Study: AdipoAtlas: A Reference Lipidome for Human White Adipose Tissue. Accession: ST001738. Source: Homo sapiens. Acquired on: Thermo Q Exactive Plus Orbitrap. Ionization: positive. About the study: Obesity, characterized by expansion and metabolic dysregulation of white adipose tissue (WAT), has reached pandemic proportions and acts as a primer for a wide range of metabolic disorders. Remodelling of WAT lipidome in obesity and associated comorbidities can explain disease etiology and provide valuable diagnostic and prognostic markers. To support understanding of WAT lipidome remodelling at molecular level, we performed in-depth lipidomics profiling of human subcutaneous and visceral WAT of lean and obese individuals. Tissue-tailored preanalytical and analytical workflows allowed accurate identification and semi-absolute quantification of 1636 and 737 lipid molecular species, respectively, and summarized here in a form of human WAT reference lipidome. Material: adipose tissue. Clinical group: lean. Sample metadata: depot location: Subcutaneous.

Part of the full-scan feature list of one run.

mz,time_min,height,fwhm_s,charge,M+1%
326.709,0.98,2.9e6,6,2,46
246.206,0.98,2.8e6,9,-,-
104.107,0.98,2.7e6,10,-,-
452.779,0.98,2.7e6,8,2,30
363.162,0.98,2.6e6,6,-,-
521.257,0.98,2.5e6,6,1,27
490.286,0.98,2.4e6,10,-,-
379.711,0.98,2.4e6,5,2,42
389.178,0.98,2.3e6,5,-,-
609.309,0.98,2.3e6,4,-,-
565.283,0.98,2.3e6,6,1,28
487.299,0.98,2.2e6,9,2,53
485.287,0.98,2.2e6,5,3,67
437.236,0.98,2.1e6,5,-,-
498.979,0.98,1.9e6,6,3,52
465.787,0.98,1.8e6,8,-,-
525.288,0.98,1.7e6,5,-,-
693.409,0.98,1.7e6,8,-,-
407.189,0.98,1.7e6,6,-,-
473.278,0.98,1.7e6,8,-,-
345.152,0.98,1.7e6,8,-,-
367.207,0.98,1.6e6,9,-,-
140.105,0.98,1.6e6,5,-,-
390.733,0.98,1.5e6,7,-,-
335.724,0.98,1.5e6,10,-,-
780.458,0.98,1.4e6,7,-,-
653.335,0.98,1.4e6,5,-,-
487.389,0.98,1.4e6,9,-,-
696.438,0.98,1.3e6,7,1,38
399.738,0.98,1.3e6,8,-,-
569.315,0.98,1.2e6,5,-,-
408.753,0.98,1.1e6,9,-,-
359.210,0.98,1.1e6,10,-,-
483.758,0.98,1.1e6,4,-,-
589.312,0.98,1.1e6,3,-,-
490.869,0.98,1.1e6,4,-,-
455.260,0.98,1.1e6,8,-,-
463.284,0.98,1.1e6,9,3,66
184.108,0.98,1.0e6,9,-,-
449.222,0.98,1.0e6,6,-,-
495.241,0.98,1.0e6,6,-,-
189.073,0.98,1.0e6,10,-,-
487.791,0.98,1.0e6,6,-,-
586.362,0.98,9.7e5,8,-,-
760.461,0.98,8.9e5,6,2,67
598.354,0.98,8.9e5,7,-,-
543.988,0.98,8.8e5,5,-,-
478.844,0.98,8.1e5,4,-,-
572.022,0.98,8.0e5,9,-,-
613.341,0.98,8.0e5,5,-,-
448.608,0.98,7.3e5,5,-,-
355.712,0.98,7.0e5,6,-,-
403.740,0.98,6.0e5,5,-,-
680.369,0.98,5.6e5,6,-,-
357.236,0.99,5.8e6,9,2,37
319.136,0.99,5.8e6,7,1,18
402.233,0.99,5.4e6,9,1,16
393.209,0.99,2.8e6,6,-,-
162.112,0.99,2.5e6,8,-,-
357.698,0.99,2.4e6,4,-,-
477.231,0.99,2.4e6,4,-,-
272.186,0.99,2.3e6,9,-,-
433.204,0.99,2.1e6,7,-,-
423.737,0.99,1.9e6,5,2,36
301.126,0.99,1.7e6,8,-,-
445.288,0.99,1.7e6,7,-,-
154.097,0.99,1.5e6,8,-,-
381.726,0.99,1.3e6,5,-,-
370.735,0.99,1.1e6,6,-,-
574.307,0.99,1.1e6,9,-,-
304.696,0.99,1.0e6,9,-,-
445.750,0.99,1.0e6,6,-,-
377.726,0.99,9.6e5,10,-,-
242.925,0.99,8.0e5,7,-,-
424.933,0.99,8.0e5,10,-,-
492.634,0.99,7.7e5,7,-,-
300.700,0.99,7.4e5,9,-,-
406.236,0.99,6.9e5,12,-,-
545.286,0.99,6.3e5,3,-,-
620.368,0.99,5.7e5,8,-,-
504.265,0.99,5.5e5,2,-,-
379.249,1.00,5.7e6,9,2,30
428.249,1.00,5.6e6,10,1,19
401.262,1.00,3.9e6,9,2,38
384.223,1.00,3.7e6,9,-,-
446.260,1.00,3.6e6,10,1,26
209.102,1.00,3.5e6,13,-,-
297.154,1.00,3.4e6,10,-,-
346.707,1.00,3.4e6,8,2,36
333.207,1.00,3.4e6,9,2,32
168.123,1.00,3.2e6,11,-,-
137.046,1.00,2.8e6,13,-,-
368.720,1.00,2.5e6,9,2,34
324.694,1.00,2.3e6,8,-,-
348.722,1.00,1.9e6,9,2,39
534.312,1.00,1.8e6,10,-,-
530.281,1.00,1.3e6,8,-,-
367.196,1.00,1.2e6,9,-,-
359.713,1.00,1.2e6,5,-,-
371.227,1.00,1.2e6,6,-,-
